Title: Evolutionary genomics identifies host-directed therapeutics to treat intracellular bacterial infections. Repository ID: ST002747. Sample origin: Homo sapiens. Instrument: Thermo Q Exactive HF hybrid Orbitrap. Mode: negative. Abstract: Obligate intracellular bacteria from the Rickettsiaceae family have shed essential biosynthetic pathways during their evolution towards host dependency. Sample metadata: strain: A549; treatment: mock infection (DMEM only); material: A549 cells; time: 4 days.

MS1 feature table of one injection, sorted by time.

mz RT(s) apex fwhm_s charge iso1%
971.574 69 1.9e6 3 1 61
1029.627 69 1.8e6 3 1 59
524.278 71 1.8e6 3 1 32
502.258 73 1.7e6 3 1 25
339.200 74 1.8e6 5 1 21
500.279 75 6.2e6 3 1 28
478.258 76 1.9e6 3 1 25
552.274 82 5.5e6 3 1 32
528.273 86 2.5e7 3 1 28
540.331 89 2.6e6 3 1 27
554.347 89 2.8e6 3 1 33
473.283 91 3.6e6 3 1 32
554.347 98 1.2e7 3 1 28
540.331 98 9.7e6 3 1 30
502.294 99 2.6e6 3 1 33
599.321 100 1.0e7 4 1 30
580.363 100 6.9e6 4 1 30
452.278 100 5.8e6 3 1 22
566.347 100 5.4e6 4 1 34
299.259 100 1.7e6 11 1 25
524.300 100 2.4e6 4 1 27
478.294 102 4.1e6 4 1 27
301.217 102 2.5e6 4 1 21
554.289 105 2.0e6 3 1 28
390.268 106 1.7e6 3 1 25
587.407 107 5.8e6 3 1 33
573.391 107 4.6e6 3 1 30
580.363 108 2.1e6 6 - -
485.338 109 4.1e6 3 1 26
566.347 109 1.7e6 6 1 35
478.294 111 4.4e6 4 1 26
227.201 111 4.5e7 3 1 15
538.352 112 2.3e6 3 1 33
524.336 112 1.8e6 3 1 37
530.289 113 8.8e6 3 1 28
594.342 114 1.8e6 4 1 35
608.358 114 2.2e6 4 1 33
277.217 115 5.9e6 4 1 19
436.283 116 3.4e7 3 1 24
540.367 116 5.5e6 3 1 31
526.352 116 4.4e6 3 1 26
506.289 118 8.1e6 3 1 28
327.233 119 2.6e7 3 1 24
438.299 119 2.6e6 3 1 28
253.217 124 2.1e7 4 1 17
462.299 126 3.8e6 5 1 25
303.233 133 5.1e7 3 1 21
437.291 137 2.1e6 3 1 30
241.217 139 2.0e6 4 1 18
291.233 142 1.7e6 4 1 22
280.236 143 2.1e6 4 1 10
329.249 146 2.2e6 3 1 27
582.378 150 6.0e6 3 1 32
568.363 150 5.0e6 3 1 28
279.233 152 1.9e7 4 1 19
329.249 152 8.1e6 3 1 25
267.233 153 1.8e6 5 1 21
480.310 154 2.1e7 4 1 26
305.249 163 7.8e6 4 1 23
355.264 168 4.1e6 3 1 25
566.383 168 1.9e6 3 1 33
389.291 169 3.9e6 3 1 22
255.233 170 1.5e8 3 1 18
293.176 170 3.1e6 5 1 18
337.236 170 2.3e6 3 1 20
305.249 171 1.6e8 3 1 23
387.252 171 3.1e6 3 1 26
439.307 172 1.2e7 3 1 27
425.291 172 6.0e6 3 1 26
415.262 172 5.5e6 3 1 27
422.292 172 2.5e6 3 1 26
568.399 172 2.0e6 3 - -
464.315 173 2.0e7 3 1 26
415.307 178 1.6e7 3 1 24
401.291 178 7.0e6 3 1 24
391.263 178 4.9e6 3 1 24
398.291 178 1.9e6 3 1 21
331.264 180 8.6e6 4 1 24
293.249 180 2.4e6 3 1 20
363.252 181 4.0e6 4 1 25
281.249 181 2.4e8 4 1 20
563.505 181 4.7e6 3 1 35
394.263 181 1.9e6 11 - -
293.176 182 3.0e6 6 1 25
613.524 182 2.9e6 4 1 56
534.303 183 2.3e6 2 1 31
377.273 184 4.2e6 59 - -
465.304 186 2.0e8 3 1 31
931.618 186 4.5e6 2 1 65
331.264 186 4.1e6 3 1 27
953.599 186 2.4e6 3 1 66
547.308 187 3.4e6 4 1 38
533.292 187 2.0e6 4 - -
319.264 187 6.9e6 2 1 26
441.322 187 2.2e6 3 1 26
584.300 187 1.8e6 2 1 33
307.264 191 2.5e7 6 1 23
269.249 193 3.2e6 3 1 18
357.280 193 2.0e6 2 1 28
472.347 197 2.4e6 3 1 29
295.264 198 2.2e6 5 - -
333.280 203 1.9e7 2 1 27
417.322 209 2.0e6 3 1 23
718.215 209 2.5e6 3 1 30
492.346 210 1.4e7 3 1 25
365.267 210 4.9e6 3 1 30
468.315 210 2.1e6 2 1 27
283.264 210 2.8e8 3 1 21
391.289 210 1.1e7 47 1 23
505.375 210 5.1e6 4 - -
567.536 210 4.7e6 2 1 39
615.540 210 4.0e6 3 1 50
293.176 210 3.6e6 4 1 22
394.263 210 3.1e6 5 1 22
367.244 210 2.2e6 4 1 29
309.280 214 2.5e7 5 1 23
359.296 214 2.5e6 3 1 24
765.472 217 2.8e6 3 1 49
474.362 219 5.3e6 3 1 27
865.504 219 6.1e7 3 1 54
947.507 219 2.2e6 3 1 54
385.311 219 2.0e6 2 1 27
791.488 221 1.8e7 6 1 50
335.296 223 6.0e6 3 1 22
383.353 224 2.3e6 10 1 26
717.473 225 5.0e6 6 1 44
867.520 226 2.5e6 3 1 58
841.504 227 4.7e6 3 1 55
817.504 228 2.2e7 4 1 51
843.518 228 2.8e6 3 1 47
804.541 228 1.9e6 3 1 49
767.488 229 1.8e6 9 1 42
536.373 229 1.7e6 3 1 31
746.246 230 2.9e6 3 1 29
607.423 232 3.2e6 3 1 33
562.388 232 3.0e6 4 1 29
805.489 232 5.8e6 4 1 45
743.488 233 6.7e6 8 1 46
361.311 233 2.1e6 4 1 25
867.520 233 1.7e7 3 1 55
843.520 235 8.6e6 3 1 55
855.508 235 2.3e6 8 1 52
769.504 237 6.2e6 12 1 45
731.536 237 1.9e6 4 1 49
717.473 239 1.8e6 4 1 49
793.504 240 2.0e7 4 1 49
869.535 240 2.6e6 4 1 56
719.488 243 9.7e6 4 1 45
1354.785 243 5.7e6 4 1 80
387.327 243 4.0e6 3 1 26
819.520 244 1.1e8 4 1 51
1151.707 246 1.3e7 4 1 73
745.504 247 3.4e7 8 1 45
311.296 247 6.5e6 3 1 25
845.535 250 1.4e7 4 1 55
337.311 250 6.4e6 7 - -
869.535 250 2.6e6 5 1 54
831.505 250 9.3e6 4 1 52
881.520 251 4.6e6 7 1 52
834.588 252 1.9e6 4 1 56
580.216 252 4.3e6 3 1 24
795.520 254 8.2e6 10 1 49
774.277 255 2.7e6 4 1 37
771.519 255 3.7e7 6 1 47
807.504 255 1.1e7 4 1 41
907.536 255 4.9e6 4 1 55
363.327 257 5.9e6 4 1 28
833.520 258 4.1e7 5 1 49
857.520 258 3.9e7 4 1 50
871.551 260 1.8e6 4 1 50
782.499 260 2.9e6 4 1 50
821.536 262 1.6e7 6 1 52
449.313 262 3.3e6 49 1 34
492.362 262 2.2e6 27 - -
883.536 262 6.9e7 5 1 53
732.483 262 2.3e7 9 1 43
463.328 262 5.1e6 51 - -
719.489 262 2.8e6 5 1 48
755.301 263 1.9e6 3 - -
797.535 264 1.7e7 5 1 51
808.515 265 3.8e6 7 1 46
733.551 265 2.4e7 4 1 46
719.536 265 1.5e7 4 1 49
845.520 265 3.4e6 4 1 57
564.404 266 2.5e6 4 1 37
758.499 266 2.0e7 10 1 43
745.504 266 6.9e6 6 1 55
721.504 266 4.0e6 4 - -
754.297 267 5.1e6 4 - -
871.536 268 5.6e6 5 1 49
809.534 268 2.3e6 4 1 52
786.531 269 2.3e6 16 1 48
736.515 270 1.4e7 4 1 45
823.551 270 5.5e6 5 1 52
784.515 270 4.2e6 19 1 46
747.520 271 3.5e7 4 - -
722.499 271 9.4e6 4 1 41
847.551 271 7.7e6 5 1 62
759.567 271 2.2e7 4 1 47
745.552 271 1.4e7 4 1 51
742.552 271 1.7e6 4 1 39
833.520 272 1.1e7 4 1 49
843.540 274 2.6e6 3 1 50
754.297 274 4.6e6 4 1 28
773.535 275 7.9e7 6 1 47
745.515 276 3.6e6 9 1 31
645.451 277 1.9e6 9 1 44
740.548 278 1.1e7 4 1 44
869.556 278 3.7e6 4 1 57
811.552 278 2.3e6 5 - -
812.548 278 3.6e6 5 1 43
810.530 278 2.0e6 7 - -
718.504 279 1.7e6 4 1 45
859.536 281 9.4e7 4 1 50
799.551 281 2.4e7 5 1 47
748.515 281 2.0e7 9 1 43
762.530 281 3.1e7 9 1 46
909.552 281 8.5e6 4 1 55
747.567 284 7.2e6 4 1 40
754.297 284 2.1e6 4 1 37
802.309 284 1.9e6 4 1 37
834.531 284 5.0e6 4 - -
733.552 284 4.4e6 4 1 45
824.552 284 2.2e6 8 - -
838.562 284 1.7e6 12 1 55
788.546 286 3.7e7 4 1 47
835.536 286 2.7e7 4 1 48
775.534 286 1.1e7 4 1 30
771.531 286 3.0e6 4 1 37
825.565 286 1.8e6 4 - -
608.247 287 8.7e6 4 1 26
339.327 289 4.9e6 4 1 27
885.552 290 1.8e8 6 1 52
365.342 291 1.5e7 4 1 27
911.567 292 5.8e6 7 1 57
747.520 292 2.9e7 5 1 47
810.531 292 1.4e7 5 1 48
736.493 292 4.1e6 4 1 51
825.566 292 2.4e6 7 - -
1496.043 293 2.2e6 4 1 109
760.515 294 4.8e7 6 1 45
686.477 294 4.9e6 4 1 37
391.358 296 4.9e6 5 1 31
801.550 296 2.8e6 11 - -
824.546 296 2.6e6 5 - -
873.551 298 2.7e7 4 1 52
773.535 298 4.2e6 7 - -
845.556 298 2.1e6 4 1 47
871.572 301 4.2e6 4 1 54
899.567 301 4.1e6 7 1 55
777.553 301 2.1e6 7 1 26
763.589 302 1.1e7 4 - -
744.568 302 6.3e6 5 - -
1465.155 302 3.5e6 4 - -
1450.134 302 2.1e6 4 - -
761.583 304 9.1e7 4 1 48
747.568 304 5.5e7 4 1 47
687.543 304 4.9e6 4 1 42
1464.152 304 4.0e6 4 - -
764.591 304 2.2e6 4 1 19
1466.159 304 1.8e6 4 - -
745.571 304 3.0e6 4 - -
1451.137 304 1.9e6 4 1 49
491.359 306 6.3e6 4 - -
505.375 307 1.5e7 3 1 35
764.546 307 2.6e7 4 1 46
911.567 307 2.3e7 3 1 56
750.531 307 1.4e7 4 1 50
773.536 307 6.4e6 4 - -
839.581 307 2.6e6 2 - -
937.583 307 2.1e6 2 - -
862.015 307 1.9e6 2 - -
861.551 308 5.3e8 3 1 49
801.567 308 1.4e8 4 1 51
776.554 308 1.4e7 2 - -
221.892 308 1.4e7 5 - -
887.567 308 1.4e9 5 1 52
221.899 308 1.0e7 5 2 22
222.143 308 7.0e6 5 - -
222.150 308 5.2e6 5 - -
888.051 308 4.9e6 6 - -
821.556 308 4.7e6 4 - -
794.535 308 4.2e6 4 - -
836.546 309 5.3e7 3 1 43
871.572 309 4.4e7 3 1 56
885.550 309 1.6e7 4 1 36
301.787 309 1.0e7 4 - -
887.075 309 3.8e6 3 1 83
859.574 309 3.6e6 3 1 54
859.533 309 3.5e6 4 - -
888.031 309 3.1e6 3 - -
592.435 309 2.3e6 3 - -
228.403 309 2.2e6 4 - -
774.530 309 9.9e7 4 - -
301.797 309 7.0e6 3 - -
850.560 309 6.7e6 3 1 53
766.552 309 4.4e6 3 - -
702.546 309 4.4e6 4 1 51
222.394 309 2.4e6 4 - -
610.487 309 2.2e6 3 - -
834.529 309 2.0e6 3 - -
377.273 309 2.0e6 5 - -
770.538 309 1.9e6 4 - -
228.648 309 1.7e6 2 - -
812.546 309 4.0e8 3 1 50
913.583 309 2.5e8 3 1 54
786.530 309 2.3e8 3 1 48
760.515 309 1.6e8 3 1 46
746.536 309 4.9e7 3 1 47
875.567 309 4.9e7 3 1 54
720.498 309 4.3e7 3 1 46
800.547 309 3.9e7 3 - -
712.493 309 3.5e7 3 1 46
810.531 309 3.3e7 3 1 54
847.572 309 2.9e7 3 1 60
659.515 309 1.8e7 3 1 48
824.546 309 1.7e7 3 - -
673.482 309 1.6e7 3 1 59
738.509 309 1.5e7 3 1 47
700.494 309 9.7e6 2 1 31
670.483 309 5.9e6 2 - -
339.200 309 5.1e6 3 - -
885.591 309 5.1e6 3 1 76
744.498 309 4.9e6 2 - -
297.153 309 3.8e6 3 - -
795.538 309 3.3e6 3 - -
644.467 309 3.2e6 2 - -
925.583 309 3.1e6 3 1 48
798.530 309 2.9e6 3 - -
228.397 309 2.8e6 3 - -
899.567 310 3.7e7 4 1 43
838.561 310 3.0e7 3 1 43
826.562 310 1.6e7 3 - -
759.520 310 1.1e7 5 - -
311.169 310 8.0e6 4 - -
391.289 310 7.2e6 3 - -
772.551 310 6.7e6 3 - -
784.515 310 3.9e6 5 - -
758.499 310 3.3e6 3 - -
589.451 310 2.6e6 3 - -
744.524 310 2.3e6 3 - -
827.583 310 2.7e7 3 1 44
799.551 310 8.6e6 2 - -
796.552 310 8.2e6 3 1 38
325.184 310 7.9e6 4 - -
265.148 310 6.5e6 5 - -
887.106 311 2.8e6 6 - -
892.584 311 1.9e6 2 - -
301.788 313 3.1e6 3 - -
1522.106 313 3.0e6 4 1 96
1508.090 313 2.0e6 3 1 79
888.488 313 1.9e6 4 - -
773.546 314 8.6e6 4 1 42
887.670 314 4.5e6 5 - -
716.524 314 1.8e6 5 1 69
887.648 314 3.6e6 5 1 51
568.495 315 5.0e6 4 1 35
554.479 316 2.8e6 4 1 37
762.509 316 2.7e6 4 1 44
682.283 316 1.8e6 3 1 30
840.577 317 7.4e6 5 1 57
826.562 317 5.3e6 8 - -
749.583 317 4.0e6 4 1 40
816.578 318 4.7e7 11 1 50
763.598 318 7.5e6 4 1 45
875.567 318 4.2e6 10 - -
812.546 318 3.1e7 4 1 50
838.561 318 9.1e6 4 1 57
1548.119 318 2.7e6 8 1 86
301.791 318 1.8e6 3 - -
720.499 318 2.7e7 4 1 45
786.531 318 8.6e6 4 1 41
760.515 319 8.9e6 4 1 43
789.528 319 4.2e6 2 - -
1522.104 319 2.7e6 4 1 92
790.561 320 9.8e7 5 1 47
776.546 320 5.5e7 5 1 47
863.567 320 4.6e7 4 1 51
738.509 320 1.0e7 3 1 50
773.547 320 9.6e6 4 1 32
746.512 320 9.1e6 3 1 49
827.568 320 2.9e6 6 - -
800.557 320 2.2e6 8 1 53
716.524 320 2.1e6 5 1 49
866.593 320 3.6e6 6 1 52
758.580 320 3.6e6 4 1 43
852.578 320 2.5e6 6 1 58
594.511 322 5.7e6 4 1 42
597.486 322 1.8e6 4 1 35
580.495 322 3.7e6 4 1 45
818.584 323 6.4e6 10 1 26
799.562 323 4.1e6 10 - -
788.546 324 1.5e8 5 1 48
802.562 324 2.7e7 11 1 49
901.583 324 1.9e7 5 1 52
1546.106 324 2.2e6 4 1 95
748.552 325 2.0e6 5 1 42
738.509 326 1.9e7 5 1 47
636.278 326 1.2e7 4 1 34
889.583 327 2.6e7 6 1 53
